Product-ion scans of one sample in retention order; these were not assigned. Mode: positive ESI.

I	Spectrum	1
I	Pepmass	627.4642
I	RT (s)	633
# m/z|RA
447.294|100
389.252|75
621.416|69
438.295|68
505.335|59
117.093|56
563.383|53
624.424|52
467.308|47
525.350|38

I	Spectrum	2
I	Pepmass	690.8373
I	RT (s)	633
# m/z|RA
688.716|100
688.965|66
688.462|64
687.460|49
689.216|47
687.125|36
687.793|28
688.125|21
389.250|17
447.292|17

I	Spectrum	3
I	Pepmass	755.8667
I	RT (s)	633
# m/z|RA
175.136|100
692.476|80
117.093|75
711.962|64
157.121|63
753.501|63
678.459|62
707.498|62
707.169|60
475.308|59

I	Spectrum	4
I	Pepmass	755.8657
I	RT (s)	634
# m/z|RA
711.723|100
736.166|68
410.262|65
446.292|62
419.262|60
439.278|56
677.796|50
712.212|50
739.745|50
157.109|50

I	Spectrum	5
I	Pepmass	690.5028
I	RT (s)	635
# m/z|RA
688.719|100
688.464|88
688.968|87
687.466|85
687.132|84
686.795|37
688.132|32
687.804|25
389.249|23
505.338|17

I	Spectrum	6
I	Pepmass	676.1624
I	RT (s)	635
# m/z|RA
673.962|100
673.709|93
673.462|85
674.212|70
447.295|54
673.125|50
563.375|44
505.338|42
453.295|39
117.096|38

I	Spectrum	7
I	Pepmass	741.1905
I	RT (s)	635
# m/z|RA
739.011|100
738.514|83
739.501|72
533.349|52
739.277|52
700.964|51
722.727|49
175.136|45
692.478|45
692.144|44

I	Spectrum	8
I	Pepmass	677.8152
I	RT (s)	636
# m/z|RA
675.451|100
453.296|83
447.296|81
389.253|79
505.338|72
675.196|69
563.374|64
419.270|62
395.258|61
438.290|56

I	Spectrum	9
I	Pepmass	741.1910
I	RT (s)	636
# m/z|RA
739.503|100
739.262|86
721.494|71
117.095|68
403.248|57
739.014|57
723.490|46
726.490|46
738.525|46
737.495|43

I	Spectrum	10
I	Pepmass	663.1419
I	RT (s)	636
# m/z|RA
661.471|100
175.138|41
117.094|41
431.280|31
433.273|30
438.296|28
108.091|25
505.340|25
87.047|25
380.248|24

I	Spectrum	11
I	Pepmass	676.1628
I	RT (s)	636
# m/z|RA
673.712|100
673.457|71
673.964|68
447.296|53
409.270|49
419.262|40
673.132|37
674.224|37
672.804|34
563.380|33

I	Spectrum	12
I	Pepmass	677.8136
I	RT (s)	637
# m/z|RA
675.445|100
505.335|94
438.289|94
453.296|86
651.430|81
511.335|80
447.302|76
361.223|69
675.199|68
424.274|68

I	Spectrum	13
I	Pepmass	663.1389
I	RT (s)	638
# m/z|RA
661.458|100
447.292|83
175.136|77
563.375|73
431.284|72
389.252|68
117.094|67
467.810|64
409.270|63
621.422|61

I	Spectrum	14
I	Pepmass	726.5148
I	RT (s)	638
# m/z|RA
724.510|100
677.793|58
724.249|52
723.494|51
724.762|45
710.738|44
117.095|37
424.279|37
706.807|37
725.009|36

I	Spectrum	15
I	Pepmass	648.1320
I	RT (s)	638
# m/z|RA
629.102|100
447.290|95
644.777|83
563.377|79
409.266|78
629.429|77
117.096|70
467.307|61
628.768|58
175.136|58

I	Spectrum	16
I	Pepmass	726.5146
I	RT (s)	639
# m/z|RA
724.257|100
723.995|93
724.498|66
677.471|48
725.009|45
439.281|44
409.270|41
563.374|40
186.127|37
724.753|36

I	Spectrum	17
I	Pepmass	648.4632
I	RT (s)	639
# m/z|RA
447.292|100
628.763|99
563.381|91
505.335|87
621.413|82
629.433|77
438.797|69
629.093|69
438.287|67
117.095|61

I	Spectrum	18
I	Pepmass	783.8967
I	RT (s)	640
# m/z|RA
726.493|100
726.161|69
726.830|50
727.157|35
438.289|17
496.334|15
525.359|15
467.315|14
727.493|13
554.369|13

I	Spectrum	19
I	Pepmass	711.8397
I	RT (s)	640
# m/z|RA
710.237|100
709.986|77
692.140|18
692.476|13
709.490|12
186.126|12
709.166|11
417.772|10
692.808|10
708.484|9

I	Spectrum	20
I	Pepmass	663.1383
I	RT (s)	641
# m/z|RA
389.252|100
505.338|90
433.282|80
117.095|61
491.327|61
607.414|61
447.293|59
489.323|58
496.329|57
402.260|54

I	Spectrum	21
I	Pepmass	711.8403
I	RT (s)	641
# m/z|RA
710.236|100
709.981|77
709.487|32
117.094|22
662.781|17
467.308|16
709.747|16
496.336|15
518.340|15
663.449|14

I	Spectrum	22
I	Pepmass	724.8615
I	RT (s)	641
# m/z|RA
721.489|100
721.818|53
721.149|41
721.742|29
721.244|29
721.993|27
722.490|20
722.152|18
439.277|17
722.736|15

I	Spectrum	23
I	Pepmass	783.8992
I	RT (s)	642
# m/z|RA
726.157|100
726.492|96
726.829|64
727.158|34
467.312|23
727.502|19
583.393|15
409.267|14
447.298|13
737.503|12

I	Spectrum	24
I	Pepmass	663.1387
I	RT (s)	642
# m/z|RA
402.256|100
505.336|80
447.294|76
467.313|75
489.320|72
496.333|72
661.446|65
460.303|64
389.249|60
431.281|58

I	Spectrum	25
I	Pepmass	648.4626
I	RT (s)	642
# m/z|RA
389.253|100
447.293|99
645.425|92
409.265|86
645.680|81
380.249|76
117.094|75
505.334|73
621.423|73
438.286|66

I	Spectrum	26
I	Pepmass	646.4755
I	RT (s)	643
# m/z|RA
438.290|100
643.435|83
447.291|80
621.416|80
563.376|77
467.314|75
505.339|72
409.267|66
389.250|54
496.328|50

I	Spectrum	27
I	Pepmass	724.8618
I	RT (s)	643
# m/z|RA
721.486|100
721.149|54
721.239|46
721.818|39
722.154|30
721.741|24
468.295|22
722.491|18
447.293|17
497.326|17

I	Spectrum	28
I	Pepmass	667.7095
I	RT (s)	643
# m/z|RA
664.123|100
648.446|87
648.107|62
664.452|50
648.776|39
663.788|34
664.790|18
649.105|14
663.124|11
663.453|7

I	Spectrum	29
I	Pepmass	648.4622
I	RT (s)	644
# m/z|RA
645.676|100
645.428|73
645.931|63
447.292|60
409.269|51
389.252|49
646.181|48
438.287|47
621.419|47
505.337|42

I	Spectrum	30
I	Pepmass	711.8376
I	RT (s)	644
# m/z|RA
710.233|100
709.987|66
467.313|21
475.307|19
525.351|18
389.251|17
709.745|16
505.332|15
405.247|15
709.485|14

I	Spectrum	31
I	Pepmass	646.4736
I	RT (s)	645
# m/z|RA
409.271|100
438.289|99
389.253|95
447.293|89
621.417|89
380.251|68
467.315|64
563.382|61
505.336|57
496.330|54

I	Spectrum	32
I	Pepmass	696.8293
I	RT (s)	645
# m/z|RA
679.457|100
677.458|68
447.290|68
505.334|65
117.094|64
380.248|61
467.308|52
482.316|48
694.975|48
313.199|47

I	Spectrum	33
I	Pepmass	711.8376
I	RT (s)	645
# m/z|RA
710.237|100
709.988|76
447.294|30
389.253|29
438.289|28
505.336|25
563.379|25
446.288|22
579.380|21
409.270|20

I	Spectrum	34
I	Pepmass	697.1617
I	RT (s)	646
# m/z|RA
679.464|100
389.254|87
563.380|81
175.136|70
447.293|68
467.310|67
677.961|65
648.785|57
677.719|57
505.340|51

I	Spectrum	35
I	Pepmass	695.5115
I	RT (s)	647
# m/z|RA
692.470|100
453.294|71
692.802|63
117.095|49
447.299|46
648.115|46
648.445|46
563.383|42
380.251|41
540.361|41

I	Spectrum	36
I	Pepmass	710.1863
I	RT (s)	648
# m/z|RA
707.150|100
706.813|79
706.474|54
409.269|42
447.293|38
417.269|36
707.480|34
563.384|31
438.293|31
679.461|31

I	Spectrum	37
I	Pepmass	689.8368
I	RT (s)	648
# m/z|RA
453.295|100
409.268|83
424.275|73
688.224|68
175.139|66
117.094|65
648.452|65
395.252|64
511.841|59
511.341|55

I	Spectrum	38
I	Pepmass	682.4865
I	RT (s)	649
# m/z|RA
680.714|100
680.966|71
680.465|53
679.454|41
679.201|36
678.946|32
678.702|15
447.292|14
663.120|13
663.446|13

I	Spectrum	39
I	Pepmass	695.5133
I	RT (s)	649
# m/z|RA
693.462|100
693.203|97
693.707|49
511.331|46
692.955|44
117.094|43
505.335|43
482.313|42
679.458|41
438.288|39

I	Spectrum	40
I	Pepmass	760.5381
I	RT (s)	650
# m/z|RA
758.013|100
758.260|77
758.508|73
758.754|64
757.512|63
757.757|51
697.140|46
117.095|45
712.144|44
467.304|40

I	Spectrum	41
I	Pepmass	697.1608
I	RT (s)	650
# m/z|RA
679.459|100
419.261|83
117.093|73
447.293|73
453.291|73
395.251|71
424.272|69
389.247|63
482.819|62
409.271|60

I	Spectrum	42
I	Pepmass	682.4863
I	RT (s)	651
# m/z|RA
680.717|100
680.467|97
680.968|62
679.461|44
678.954|25
117.094|24
438.291|21
157.125|18
380.744|17
447.290|17

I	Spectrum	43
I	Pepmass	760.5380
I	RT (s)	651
# m/z|RA
758.271|100
757.757|65
758.017|62
758.514|55
757.526|42
438.289|37
745.508|36
621.411|35
389.253|29
519.335|28

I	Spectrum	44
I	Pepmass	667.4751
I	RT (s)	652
# m/z|RA
648.444|100
648.109|95
380.245|52
648.775|49
505.342|45
563.384|43
649.104|37
157.127|36
664.445|34
389.260|32

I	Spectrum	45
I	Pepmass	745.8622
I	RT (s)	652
# m/z|RA
697.136|100
117.094|93
742.527|87
175.136|85
526.341|83
453.296|80
697.473|80
439.284|79
682.466|75
743.190|75

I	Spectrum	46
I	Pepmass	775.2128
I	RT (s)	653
# m/z|RA
467.313|100
745.506|88
745.842|77
380.246|75
409.255|70
760.175|70
760.855|62
380.755|59
697.148|56
541.358|55

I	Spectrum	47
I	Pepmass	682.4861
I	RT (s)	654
# m/z|RA
680.723|100
680.468|80
680.967|76
679.464|42
117.096|39
389.251|32
447.294|31
438.290|28
431.291|28
467.311|28

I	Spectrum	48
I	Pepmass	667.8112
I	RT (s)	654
# m/z|RA
648.443|100
447.292|91
648.113|72
380.253|70
389.250|66
525.354|64
409.267|62
563.380|58
438.296|53
505.337|46

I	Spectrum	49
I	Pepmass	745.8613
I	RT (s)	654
# m/z|RA
438.284|100
389.251|81
467.311|76
696.803|67
117.094|66
682.470|62
447.293|61
621.417|56
468.307|51
467.812|49

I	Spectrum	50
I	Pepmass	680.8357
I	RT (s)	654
# m/z|RA
677.712|100
677.961|99
677.457|45
678.459|45
678.210|38
678.701|25
460.307|17
409.274|16
389.254|15
447.290|13

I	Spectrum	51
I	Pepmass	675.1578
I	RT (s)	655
# m/z|RA
438.291|100
409.270|59
431.282|59
460.307|57
375.234|57
489.328|53
389.253|52
671.702|51
447.295|51
373.245|50

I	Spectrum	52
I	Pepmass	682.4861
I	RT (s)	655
# m/z|RA
680.718|100
680.970|89
680.468|77
489.325|31
431.283|29
607.401|28
467.313|27
380.251|25
460.299|24
438.290|24

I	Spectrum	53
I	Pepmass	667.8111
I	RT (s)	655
# m/z|RA
438.290|100
467.309|92
447.293|89
389.252|80
621.419|76
563.380|70
409.267|68
409.773|65
505.337|64
496.332|63

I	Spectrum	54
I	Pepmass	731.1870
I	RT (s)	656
# m/z|RA
728.499|100
728.757|100
727.998|80
380.249|59
728.240|56
505.339|55
682.472|49
711.478|49
711.824|47
115.079|47

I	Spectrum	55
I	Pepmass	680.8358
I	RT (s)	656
# m/z|RA
677.709|100
677.959|99
677.461|66
678.208|61
678.454|51
678.711|18
563.374|16
496.332|15
402.262|15
389.253|15

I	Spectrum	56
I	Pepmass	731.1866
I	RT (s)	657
# m/z|RA
728.247|100
728.499|90
475.306|83
667.792|71
417.269|67
682.464|66
682.805|63
447.298|62
525.352|56
682.138|55

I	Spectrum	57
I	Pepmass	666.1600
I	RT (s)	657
# m/z|RA
662.703|100
467.312|86
447.296|77
438.289|69
505.336|69
389.250|68
496.334|67
409.270|65
663.449|59
662.951|58

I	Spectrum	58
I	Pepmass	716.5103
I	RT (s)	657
# m/z|RA
714.234|100
714.484|89
713.985|80
696.809|55
714.985|49
697.141|44
714.734|38
667.455|35
667.790|32
699.227|25

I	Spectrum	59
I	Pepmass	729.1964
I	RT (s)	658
# m/z|RA
726.493|100
725.484|79
726.158|75
726.826|58
682.469|53
725.825|45
725.742|44
447.295|43
679.461|31
621.428|30

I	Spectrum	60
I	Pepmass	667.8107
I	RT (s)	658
# m/z|RA
447.295|100
621.417|97
409.268|89
505.335|88
467.311|84
438.287|84
563.379|74
389.249|71
496.332|70
380.248|67

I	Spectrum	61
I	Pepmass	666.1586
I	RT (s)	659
# m/z|RA
447.294|100
438.290|79
389.252|77
505.336|75
663.450|69
662.949|64
621.418|62
563.377|62
496.329|61
525.356|58

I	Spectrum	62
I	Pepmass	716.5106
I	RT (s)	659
# m/z|RA
713.981|100
714.232|97
714.483|82
714.986|49
714.734|47
667.791|40
668.130|37
467.312|32
697.143|31
697.471|24

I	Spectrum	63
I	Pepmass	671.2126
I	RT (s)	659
# m/z|RA
667.790|100
668.125|83
668.459|39
667.456|23
668.794|14
669.128|4
669.458|1

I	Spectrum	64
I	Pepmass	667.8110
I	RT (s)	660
# m/z|RA
447.293|100
467.311|99
621.419|90
409.267|89
389.252|79
438.289|77
505.336|74
563.378|67
496.332|65
380.248|64

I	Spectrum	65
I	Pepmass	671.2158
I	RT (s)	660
# m/z|RA
667.791|100
668.125|87
668.459|38
667.456|21
668.794|16
669.128|5
669.460|2

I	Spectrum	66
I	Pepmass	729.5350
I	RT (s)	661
# m/z|RA
726.157|100
726.494|92
417.269|42
725.986|41
725.825|40
725.738|37
380.244|26
726.228|25
446.289|24
453.296|24

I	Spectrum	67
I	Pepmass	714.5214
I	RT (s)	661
# m/z|RA
667.786|100
667.459|62
711.815|54
453.291|48
540.357|47
712.473|46
712.154|39
668.128|38
679.456|37
710.991|36

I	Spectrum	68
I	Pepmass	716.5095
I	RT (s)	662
# m/z|RA
714.232|100
714.482|69
714.735|64
667.793|57
714.984|55
713.985|54
482.313|31
668.117|31
366.235|30
424.274|29

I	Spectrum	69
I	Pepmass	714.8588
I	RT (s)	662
# m/z|RA
667.791|100
668.130|91
667.456|78
711.829|78
711.484|77
453.301|72
482.317|65
699.225|65
712.153|62
438.288|62

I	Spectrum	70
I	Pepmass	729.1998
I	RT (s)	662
# m/z|RA
726.161|100
725.486|98
726.494|89
725.824|61
725.735|50
388.247|36
679.455|35
725.982|34
667.796|25
710.482|24

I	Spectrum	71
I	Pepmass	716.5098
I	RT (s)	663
# m/z|RA
714.232|100
714.482|91
714.736|45
713.985|45
714.986|34
667.789|24
117.094|23
540.354|23
395.254|21
409.267|21

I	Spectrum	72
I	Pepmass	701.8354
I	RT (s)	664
# m/z|RA
699.227|100
699.727|85
699.478|83
698.978|77
682.459|37
699.977|31
682.127|26
681.959|25
682.197|19
682.805|17

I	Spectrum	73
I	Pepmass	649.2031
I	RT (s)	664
# m/z|RA
646.469|100
647.435|77
117.094|58
216.923|44
359.230|40
505.327|37
645.925|37
646.963|36
438.290|35
108.092|33

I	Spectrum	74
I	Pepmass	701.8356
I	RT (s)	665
# m/z|RA
699.229|100
699.477|82
699.723|46
698.971|46
431.280|28
699.979|25
447.286|15
389.253|13
681.954|13
496.335|12

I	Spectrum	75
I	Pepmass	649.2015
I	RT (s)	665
# m/z|RA
647.433|100
646.460|88
646.966|67
175.139|47
645.673|46
447.299|45
646.170|40
158.970|37
429.283|37
438.282|37

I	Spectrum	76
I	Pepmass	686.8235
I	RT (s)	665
# m/z|RA
667.454|100
667.787|83
668.128|48
668.452|30
671.195|27
683.464|26
683.136|26
117.094|14
670.940|13
684.468|11

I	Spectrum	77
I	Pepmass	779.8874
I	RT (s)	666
# m/z|RA
716.155|100
776.030|86
740.490|83
740.994|83
667.447|80
725.479|80
186.125|75
117.096|74

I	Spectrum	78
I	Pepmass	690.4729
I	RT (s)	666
# m/z|RA
687.139|100
687.471|97
686.806|50
687.806|34
667.790|28
688.142|24
667.458|24
688.474|20
668.127|20
688.221|19

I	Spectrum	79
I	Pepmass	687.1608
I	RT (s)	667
# m/z|RA
667.785|100
667.455|74
447.293|58
668.121|47
679.463|28
685.452|28
117.094|27
670.949|27
671.187|26
505.328|23

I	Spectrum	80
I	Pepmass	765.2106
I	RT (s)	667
# m/z|RA
716.157|100
762.012|94
667.459|73
701.487|68
505.332|65
762.262|61
186.123|56

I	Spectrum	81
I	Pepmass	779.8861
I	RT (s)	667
# m/z|RA
777.517|100
342.224|86
490.815|76
548.348|76
765.194|76
496.322|74
701.824|72

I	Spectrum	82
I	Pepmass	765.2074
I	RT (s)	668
# m/z|RA
701.475|100
702.154|98
701.818|70
716.843|68
117.095|63
762.760|62
526.344|61
497.314|56
758.500|49
497.838|48

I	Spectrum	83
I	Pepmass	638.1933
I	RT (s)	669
# m/z|RA
635.433|100
635.391|88
468.298|83

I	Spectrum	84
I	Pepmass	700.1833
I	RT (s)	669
# m/z|RA
696.960|100
696.709|70
697.214|60
697.465|31
447.292|22
380.246|19
518.344|19
696.464|18
697.138|18
402.257|18

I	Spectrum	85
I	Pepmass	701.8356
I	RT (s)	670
# m/z|RA
699.225|100
699.478|90
698.972|58
699.726|48
447.297|40
460.301|37
438.285|37
699.980|35
402.259|35
505.334|34

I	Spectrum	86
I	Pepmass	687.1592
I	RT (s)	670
# m/z|RA
685.452|100
679.463|47
505.329|41
467.309|40
438.286|38
667.450|35
409.269|35
563.373|34
525.353|33
447.291|32

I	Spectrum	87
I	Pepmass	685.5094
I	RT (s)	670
# m/z|RA
682.457|100
681.952|68
682.132|68
682.199|63
682.799|60
679.461|53
621.421|51
505.326|51
389.249|46
409.267|45

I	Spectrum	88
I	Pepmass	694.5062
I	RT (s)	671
# m/z|RA
692.466|100
692.213|94
691.967|71
692.952|69
692.719|57
402.261|46
438.284|43
373.237|43
431.281|41
433.274|41

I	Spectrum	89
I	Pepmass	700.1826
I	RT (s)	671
# m/z|RA
696.960|100
696.710|99
697.215|73
697.466|49
696.461|29
431.283|20
698.472|20
186.128|16
697.712|16
679.456|16

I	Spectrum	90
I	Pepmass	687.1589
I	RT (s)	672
# m/z|RA
685.452|100
467.307|80
409.265|65
438.291|57
389.255|55
496.329|54
679.454|51
380.245|50
447.290|49
505.337|47

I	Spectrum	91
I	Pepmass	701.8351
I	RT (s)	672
# m/z|RA
699.219|100
699.478|71
698.977|62
699.726|48
685.959|36
447.291|35
686.796|31
402.259|26
389.246|26
438.290|26

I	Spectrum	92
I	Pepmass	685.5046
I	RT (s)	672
# m/z|RA
467.306|100
621.410|95
447.290|94
682.459|87
438.286|80
679.453|75
505.328|72
563.373|72
389.252|70
467.808|60

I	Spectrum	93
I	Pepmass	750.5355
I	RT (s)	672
# m/z|RA
701.813|100
746.752|80
747.001|59
687.139|54
701.478|47
747.498|43
621.417|39
747.252|38
735.511|36
702.136|35

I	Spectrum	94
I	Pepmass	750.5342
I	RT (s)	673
# m/z|RA
701.814|100
747.001|88
686.807|61
747.508|60
446.286|53
687.466|52
702.144|50
695.442|46
701.469|44
747.252|44

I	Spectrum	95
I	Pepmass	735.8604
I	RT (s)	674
# m/z|RA
686.805|100
687.136|94
687.467|82
716.152|43
733.486|38
419.258|35
733.167|33
158.964|33
687.808|30
696.946|29

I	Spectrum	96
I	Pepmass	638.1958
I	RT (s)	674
# m/z|RA
635.401|100
206.896|69
635.909|65
634.939|64

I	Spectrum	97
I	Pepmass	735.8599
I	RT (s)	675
# m/z|RA
687.469|100
686.805|83
687.138|83
453.295|48
687.796|34
226.952|34
696.715|30
733.506|30
175.138|30
482.321|30

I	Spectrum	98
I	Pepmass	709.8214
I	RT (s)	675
# m/z|RA
686.800|100
687.137|96
687.469|63
687.805|28
707.966|20
707.718|18
688.138|16
707.463|16
708.217|9
706.483|7

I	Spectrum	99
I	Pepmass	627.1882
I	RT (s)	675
# m/z|RA
624.447|100
624.953|51
625.460|44
90.981|44
216.922|36
226.950|33
625.428|32
158.970|31

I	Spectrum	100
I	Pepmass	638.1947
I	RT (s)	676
# m/z|RA
635.429|100
635.391|96
216.924|83
636.399|70

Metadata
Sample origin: Mus musculus
Instrument: impact
Study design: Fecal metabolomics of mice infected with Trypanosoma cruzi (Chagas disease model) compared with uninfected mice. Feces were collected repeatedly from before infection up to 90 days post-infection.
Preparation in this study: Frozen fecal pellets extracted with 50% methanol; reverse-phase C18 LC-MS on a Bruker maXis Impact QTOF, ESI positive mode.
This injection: material: feces; health: Chagas disease (infected); treatment: Trypanosoma cruzi infection (CL+Luc); extract: 50% methanol; time: day 90 post-infection; latitude and longitude as deposited: 32.84 N, 117.26 W; infection phase: post; method: LC-MS C18 positive ESI, maXis Impact
Tags: Chagas, fecal, Trypanosoma cruzi
Accession: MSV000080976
